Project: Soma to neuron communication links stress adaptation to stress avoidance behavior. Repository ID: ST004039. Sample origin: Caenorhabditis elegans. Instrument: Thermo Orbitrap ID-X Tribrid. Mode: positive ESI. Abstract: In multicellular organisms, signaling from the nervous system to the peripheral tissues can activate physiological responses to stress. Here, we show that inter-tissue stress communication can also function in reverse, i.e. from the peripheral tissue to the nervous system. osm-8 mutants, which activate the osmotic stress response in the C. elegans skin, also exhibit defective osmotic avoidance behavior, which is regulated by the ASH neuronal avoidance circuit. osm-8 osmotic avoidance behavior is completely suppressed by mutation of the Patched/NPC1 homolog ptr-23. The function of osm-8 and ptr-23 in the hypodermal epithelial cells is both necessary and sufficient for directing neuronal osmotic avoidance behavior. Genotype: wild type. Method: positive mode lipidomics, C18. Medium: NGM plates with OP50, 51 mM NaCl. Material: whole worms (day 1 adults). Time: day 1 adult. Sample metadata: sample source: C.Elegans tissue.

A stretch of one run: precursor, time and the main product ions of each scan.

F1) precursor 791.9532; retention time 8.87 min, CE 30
86.0963 [3%] / 124.9997 [1%] / 184.0733 [100%]

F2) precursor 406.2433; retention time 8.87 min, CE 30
53.5219 [99%] / 54.0974 [94%] / 57.8583 [100%] / 101.4653 [97%] / 330.3802 [96%]

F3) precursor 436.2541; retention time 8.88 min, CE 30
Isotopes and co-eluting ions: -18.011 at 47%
59.0827 [88%] / 112.8485 [92%] / 190.8090 [93%] / 203.2400 [76%] / 212.8651 [100%] / 231.1347 [82%] / 377.8288 [95%]

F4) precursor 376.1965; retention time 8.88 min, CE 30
59.7165 [84%] / 77.5793 [94%] / 185.4096 [100%] / 233.5166 [94%] / 297.9992 [84%]

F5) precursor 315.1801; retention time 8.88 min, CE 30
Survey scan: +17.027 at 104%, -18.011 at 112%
77.2438 [92%] / 117.0698 [100%] / 137.1301 [88%] / 141.5617 [78%]

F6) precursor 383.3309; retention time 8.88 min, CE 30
137.9111 [34%] / 149.8439 [32%] / 153.9219 [30%] / 161.9401 [35%] / 217.7525 [38%] / 247.2417 [38%] / 383.3310 [100%]

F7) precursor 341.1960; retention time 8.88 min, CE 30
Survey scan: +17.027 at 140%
153.4806 [100%] / 218.1330 [93%]

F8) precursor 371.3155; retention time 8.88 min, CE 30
52.0478 [100%] / 73.8692 [97%] / 121.8356 [92%] / 172.2809 [97%]

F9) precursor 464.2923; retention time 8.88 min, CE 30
73.1324 [84%] / 89.0271 [96%] / 89.8639 [100%] / 220.1704 [92%]

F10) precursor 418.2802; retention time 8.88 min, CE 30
82.0980 [92%] / 99.0995 [97%] / 180.9705 [88%] / 367.4079 [94%] / 373.2447 [100%]

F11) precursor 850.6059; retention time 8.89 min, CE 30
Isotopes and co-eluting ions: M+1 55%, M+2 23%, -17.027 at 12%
124.9999 [1%] / 184.0732 [100%] / 274.2576 [1%] / 792.5550 [6%]

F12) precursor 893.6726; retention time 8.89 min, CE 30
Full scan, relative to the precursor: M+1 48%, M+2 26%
184.0743 [100%] / 211.1528 [39%] / 748.8921 [38%] / 849.8374 [40%]

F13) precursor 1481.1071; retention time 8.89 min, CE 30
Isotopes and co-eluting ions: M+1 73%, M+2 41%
184.0731 [100%] / 323.3326 [2%] / 689.5493 [2%] / 792.5555 [5%]

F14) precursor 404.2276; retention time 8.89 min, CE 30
61.8010 [88%] / 156.7907 [100%] / 212.7922 [93%]

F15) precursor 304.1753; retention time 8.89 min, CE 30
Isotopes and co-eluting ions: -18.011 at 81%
57.6733 [93%] / 58.4469 [91%] / 122.3655 [97%] / 139.1881 [93%] / 169.5272 [100%] / 200.3113 [100%]

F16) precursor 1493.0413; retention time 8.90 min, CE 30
184.0733 [100%] / 318.8245 [5%] / 755.3315 [5%] / 896.0415 [6%]

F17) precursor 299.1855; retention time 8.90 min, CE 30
65.4197 [90%] / 79.3266 [89%] / 82.6128 [86%] / 82.7264 [86%] / 97.8980 [90%] / 114.0163 [100%]

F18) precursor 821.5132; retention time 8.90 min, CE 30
86.0964 [7%] / 124.9998 [4%] / 171.8548 [2%] / 184.0525 [6%] / 184.0730 [100%] / 185.0767 [24%] / 186.0774 [15%] / 490.3297 [4%] / 524.3138 [8%] / 785.8242 [3%]

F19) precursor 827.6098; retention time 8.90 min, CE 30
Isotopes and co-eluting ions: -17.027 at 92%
134.0517 [7%] / 146.9816 [49%] / 184.0732 [100%] / 185.0768 [13%] / 271.2207 [8%] / 450.3949 [8%] / 623.5005 [11%] / 645.4818 [51%] / 769.4749 [14%]

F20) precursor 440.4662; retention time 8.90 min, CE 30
55.6190 [100%] / 56.8513 [89%] / 65.4335 [84%] / 72.8191 [90%] / 77.0869 [89%] / 94.2485 [81%] / 96.2478 [97%] / 103.6309 [88%] / 384.6555 [92%]

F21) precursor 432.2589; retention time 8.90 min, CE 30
88.6601 [82%] / 138.7047 [100%]

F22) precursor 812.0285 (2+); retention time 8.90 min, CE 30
184.0735 [100%] / 490.3315 [45%] / 524.3140 [70%] / 525.3248 [22%] / 905.6497 [16%] / 919.8154 [15%]

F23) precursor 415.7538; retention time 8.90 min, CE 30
56.5571 [39%] / 56.5605 [46%] / 85.1803 [40%] / 99.5809 [39%] / 127.4011 [40%] / 128.0603 [40%] / 244.1828 [40%] / 341.1797 [100%]

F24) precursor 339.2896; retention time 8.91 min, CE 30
53.1252 [87%] / 58.8188 [97%] / 99.3224 [88%] / 109.0564 [84%] / 121.2273 [91%] / 130.6582 [100%] / 280.6904 [100%]

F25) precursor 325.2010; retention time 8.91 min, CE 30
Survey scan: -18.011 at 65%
51.5429 [96%] / 58.6470 [83%] / 62.9150 [87%] / 71.3382 [84%] / 84.6876 [100%] / 243.6160 [85%] / 321.8254 [97%]

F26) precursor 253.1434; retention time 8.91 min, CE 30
85.0268 [83%] / 92.3215 [100%] / 223.2366 [83%]

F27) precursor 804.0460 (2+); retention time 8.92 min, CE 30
184.0731 [100%] / 185.0763 [2%] / 331.5010 [1%] / 490.3289 [2%] / 524.3161 [5%] / 587.4949 [1%] / 609.4910 [2%] / 620.4731 [5%] / 631.4685 [8%] / 632.4695 [3%] / 744.4722 [3%] / 755.4620 [4%] / 756.4719 [3%] / 792.5515 [3%] / 793.5661 [1%] / 814.5366 [6%] / 815.5406 [3%]

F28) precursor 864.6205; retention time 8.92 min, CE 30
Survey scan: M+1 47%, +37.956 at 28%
128.5854 [12%] / 184.0730 [100%] / 277.8560 [10%]

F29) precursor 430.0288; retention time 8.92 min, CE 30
88.1124 [100%] / 116.0650 [72%] / 181.1245 [93%] / 296.6744 [86%]

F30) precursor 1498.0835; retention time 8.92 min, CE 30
171.2066 [1%] / 184.0731 [100%] / 198.0889 [1%] / 448.4189 [1%] / 730.5397 [6%] / 768.5475 [5%] / 1023.7910 [1%] / 1045.5869 [1%] / 1230.6719 [1%] / 1423.1969 [1%]

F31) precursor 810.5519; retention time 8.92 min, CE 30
86.0965 [13%] / 127.0212 [5%] / 184.0730 [100%] / 185.0757 [26%] / 186.0788 [15%] / 187.0791 [6%] / 277.0622 [5%] / 404.1790 [6%] / 631.4755 [6%] / 648.5027 [5%] / 733.4442 [5%]

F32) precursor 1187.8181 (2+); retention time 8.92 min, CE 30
184.0730 [100%] / 348.0852 [15%] / 481.3911 [18%] / 631.4668 [24%] / 729.6638 [17%] / 814.5399 [19%] / 1079.4563 [19%] / 1223.0739 [17%] / 2099.8015 [16%]

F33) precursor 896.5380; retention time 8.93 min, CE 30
129.0093 [16%] / 146.9821 [38%] / 184.0742 [41%] / 596.7682 [15%] / 631.4679 [100%] / 755.4643 [51%] / 814.5369 [41%]

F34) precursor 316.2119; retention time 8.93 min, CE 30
111.0438 [100%] / 153.0134 [76%] / 228.0937 [71%] / 301.9362 [68%] / 316.2083 [79%]

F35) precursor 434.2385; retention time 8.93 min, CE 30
75.0446 [76%] / 110.0633 [90%] / 135.8286 [90%] / 153.8547 [90%] / 192.7672 [100%]

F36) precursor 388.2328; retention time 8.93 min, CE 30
55.2660 [48%] / 88.1119 [100%] / 114.6089 [49%] / 153.4619 [48%] / 216.1965 [45%] / 230.6937 [49%] / 296.9579 [60%]

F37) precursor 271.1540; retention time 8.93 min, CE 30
51.7412 [74%] / 83.3476 [71%] / 91.7998 [66%] / 96.6518 [65%] / 102.9579 [73%] / 109.3167 [70%] / 111.0440 [86%] / 111.6184 [70%] / 131.7512 [68%] / 142.5739 [85%] / 167.1070 [100%]

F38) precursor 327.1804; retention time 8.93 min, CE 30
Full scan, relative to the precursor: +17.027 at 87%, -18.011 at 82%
53.3327 [97%] / 55.0767 [93%] / 106.5346 [97%] / 143.6322 [100%]

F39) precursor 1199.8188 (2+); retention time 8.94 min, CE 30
184.0729 [100%] / 186.5679 [14%] / 474.9615 [17%] / 631.4723 [47%] / 632.4739 [29%] / 756.4648 [18%] / 814.5361 [31%]

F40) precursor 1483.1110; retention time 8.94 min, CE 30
162.9194 [1%] / 183.1040 [1%] / 184.0731 [100%] / 185.0770 [3%] / 198.0891 [2%] / 692.5258 [6%] / 792.5596 [6%] / 1312.6060 [2%]

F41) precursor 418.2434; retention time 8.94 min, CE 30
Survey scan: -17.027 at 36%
62.9494 [84%] / 67.5892 [71%] / 126.2247 [100%] / 136.8470 [96%] / 245.0640 [86%]

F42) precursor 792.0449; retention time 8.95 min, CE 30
86.0963 [3%] / 124.9995 [2%] / 184.0733 [100%]

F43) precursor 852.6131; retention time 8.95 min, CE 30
146.9819 [53%] / 184.0734 [32%] / 185.0762 [9%] / 294.9906 [8%] / 335.3135 [8%] / 402.6812 [8%] / 669.4871 [18%] / 670.4891 [100%] / 794.4841 [17%]

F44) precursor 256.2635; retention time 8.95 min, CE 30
112.4911 [15%] / 241.5786 [14%] / 256.2632 [100%]

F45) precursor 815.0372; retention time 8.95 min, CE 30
86.0963 [22%] / 93.0697 [1%] / 95.0853 [2%] / 121.1010 [1%] / 131.0858 [2%] / 146.9816 [70%] / 184.0726 [4%] / 325.2738 [7%] / 326.2747 [1%] / 453.2401 [1%] / 487.2170 [4%] / 609.4875 [10%] / 610.4937 [3%] / 631.4693 [100%] / 632.4726 [41%] / 755.2883 [1%] / 755.4616 [30%] / 756.4651 [12%]

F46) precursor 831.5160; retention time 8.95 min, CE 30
124.9997 [2%] / 184.0733 [100%] / 185.0765 [9%]

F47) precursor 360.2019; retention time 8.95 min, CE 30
71.2198 [81%] / 71.2710 [73%] / 325.3649 [100%]

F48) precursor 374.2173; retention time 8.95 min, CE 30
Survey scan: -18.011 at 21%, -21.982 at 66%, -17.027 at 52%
88.1116 [100%] / 113.0595 [83%] / 115.9086 [76%] / 273.4217 [80%]

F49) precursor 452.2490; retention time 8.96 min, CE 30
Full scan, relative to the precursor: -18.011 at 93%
60.3492 [81%] / 90.0493 [92%] / 133.0864 [100%] / 187.5253 [76%] / 206.3709 [76%] / 324.5327 [71%]

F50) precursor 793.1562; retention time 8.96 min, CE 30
86.0963 [3%] / 124.9998 [2%] / 184.0733 [100%] / 185.0765 [4%]

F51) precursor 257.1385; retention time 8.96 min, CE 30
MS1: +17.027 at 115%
56.9255 [100%]

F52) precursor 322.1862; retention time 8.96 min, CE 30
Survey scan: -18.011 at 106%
56.9403 [96%] / 61.9126 [89%] / 76.0641 [89%] / 81.8806 [88%] / 99.0441 [89%] / 101.1007 [83%] / 140.1290 [89%] / 144.9942 [100%] / 150.1379 [88%] / 151.8706 [87%] / 174.0097 [87%] / 182.9232 [87%] / 196.9321 [87%] / 223.0445 [94%] / 240.0624 [84%] / 246.9926 [84%] / 278.7531 [90%] / 310.2885 [88%]

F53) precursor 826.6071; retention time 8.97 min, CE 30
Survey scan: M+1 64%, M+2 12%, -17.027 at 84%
146.9815 [3%] / 184.0731 [100%] / 242.2968 [2%] / 625.5563 [3%] / 643.4770 [4%] / 768.5662 [4%]

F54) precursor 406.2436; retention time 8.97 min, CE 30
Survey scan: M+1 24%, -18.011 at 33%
62.7704 [80%] / 65.3188 [83%] / 66.6143 [90%] / 73.8243 [96%] / 80.6166 [94%] / 103.5377 [97%] / 131.6180 [89%] / 137.1687 [100%] / 166.8275 [79%] / 182.7485 [89%]

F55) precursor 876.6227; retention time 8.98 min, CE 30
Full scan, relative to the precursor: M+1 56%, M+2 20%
184.0732 [100%] / 192.7137 [4%] / 295.9024 [5%] / 818.5731 [5%]

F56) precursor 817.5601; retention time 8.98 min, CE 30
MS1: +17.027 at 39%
86.0962 [4%] / 124.9995 [2%] / 184.0732 [100%] / 634.4844 [1%]

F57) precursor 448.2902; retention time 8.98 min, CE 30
71.1576 [42%] / 82.6172 [39%] / 88.1120 [100%] / 111.2877 [38%] / 211.9430 [42%] / 388.0676 [47%]

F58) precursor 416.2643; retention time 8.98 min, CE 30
65.3904 [37%] / 71.9388 [39%] / 88.1118 [100%] / 94.1105 [50%] / 123.5389 [39%] / 166.6209 [45%]

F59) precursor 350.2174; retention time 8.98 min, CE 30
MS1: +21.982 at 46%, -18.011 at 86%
57.1193 [91%] / 63.0815 [89%] / 111.7656 [100%]

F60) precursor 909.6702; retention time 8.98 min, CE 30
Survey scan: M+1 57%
184.0730 [100%] / 300.0137 [15%] / 363.7581 [12%] / 516.5734 [12%] / 541.2958 [14%]

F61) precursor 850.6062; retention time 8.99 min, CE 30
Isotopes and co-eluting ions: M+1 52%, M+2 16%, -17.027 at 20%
112.9715 [2%] / 125.0001 [2%] / 138.0013 [2%] / 184.0731 [100%] / 231.0937 [2%] / 519.9861 [2%] / 792.5555 [8%]

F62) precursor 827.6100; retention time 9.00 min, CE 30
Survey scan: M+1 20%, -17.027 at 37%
146.9817 [58%] / 184.0733 [100%] / 185.0763 [9%] / 216.9684 [5%] / 485.8405 [5%] / 522.5479 [5%] / 611.5092 [9%] / 623.5052 [11%] / 645.4858 [82%] / 769.4754 [28%] / 824.2316 [5%]

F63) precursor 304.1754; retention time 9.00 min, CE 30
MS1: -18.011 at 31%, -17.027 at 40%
50.0312 [86%] / 85.3734 [90%] / 100.8039 [96%] / 127.0764 [91%] / 144.6392 [100%] / 213.2208 [90%]

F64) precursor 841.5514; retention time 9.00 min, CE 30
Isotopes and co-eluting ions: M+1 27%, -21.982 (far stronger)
98.9742 [5%] / 146.9815 [68%] / 147.9863 [7%] / 184.0737 [18%] / 344.9280 [5%] / 636.5121 [9%] / 657.4860 [26%] / 658.4874 [100%] / 706.2994 [6%] / 781.4722 [7%] / 782.4808 [18%] / 841.5624 [12%]

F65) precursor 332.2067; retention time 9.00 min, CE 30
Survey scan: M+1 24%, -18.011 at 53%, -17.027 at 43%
70.6424 [75%] / 78.6282 [77%] / 88.1122 [100%] / 139.4044 [88%] / 142.1237 [79%]

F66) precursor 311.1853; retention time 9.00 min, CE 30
64.3028 [88%] / 229.4699 [98%] / 250.2051 [91%] / 293.1701 [100%]

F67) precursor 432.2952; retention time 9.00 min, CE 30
56.2945 [43%] / 88.1121 [100%] / 180.3816 [38%] / 198.4944 [43%] / 236.0057 [44%] / 251.6133 [43%] / 359.5765 [46%]

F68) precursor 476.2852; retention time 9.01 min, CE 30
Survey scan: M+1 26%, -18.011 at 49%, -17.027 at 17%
65.1537 [87%] / 66.9331 [91%] / 74.0013 [86%] / 104.3791 [92%] / 138.3698 [100%] / 176.0794 [96%] / 181.4142 [94%] / 218.6669 [83%]

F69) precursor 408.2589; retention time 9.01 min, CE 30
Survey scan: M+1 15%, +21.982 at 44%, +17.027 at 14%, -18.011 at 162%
88.9820 [95%] / 88.9988 [90%] / 91.0763 [86%] / 221.8423 [100%] / 254.1405 [90%]

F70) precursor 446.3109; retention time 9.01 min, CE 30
88.1116 [100%] / 109.0544 [46%] / 115.0761 [40%] / 188.1246 [46%] / 248.8058 [47%] / 377.8571 [39%]

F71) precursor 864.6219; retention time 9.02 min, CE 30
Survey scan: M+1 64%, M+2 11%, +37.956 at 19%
159.8825 [2%] / 169.8181 [2%] / 184.0522 [5%] / 184.0731 [100%] / 253.8264 [2%] / 558.5571 [2%] / 806.5697 [6%]

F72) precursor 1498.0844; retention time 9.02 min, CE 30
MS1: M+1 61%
178.7924 [1%] / 184.0730 [100%] / 185.0776 [1%] / 198.0893 [2%] / 317.0542 [1%] / 730.5401 [4%] / 768.5508 [3%] / 996.3595 [1%]

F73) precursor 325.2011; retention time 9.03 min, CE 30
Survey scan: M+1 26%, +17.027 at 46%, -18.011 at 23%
54.5399 [95%] / 54.6535 [100%] / 89.8210 [98%] / 167.7682 [96%]

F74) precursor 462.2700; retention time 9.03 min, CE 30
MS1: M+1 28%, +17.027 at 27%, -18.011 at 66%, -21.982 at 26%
88.1119 [100%] / 157.8678 [59%] / 164.0714 [56%] / 164.4805 [57%]
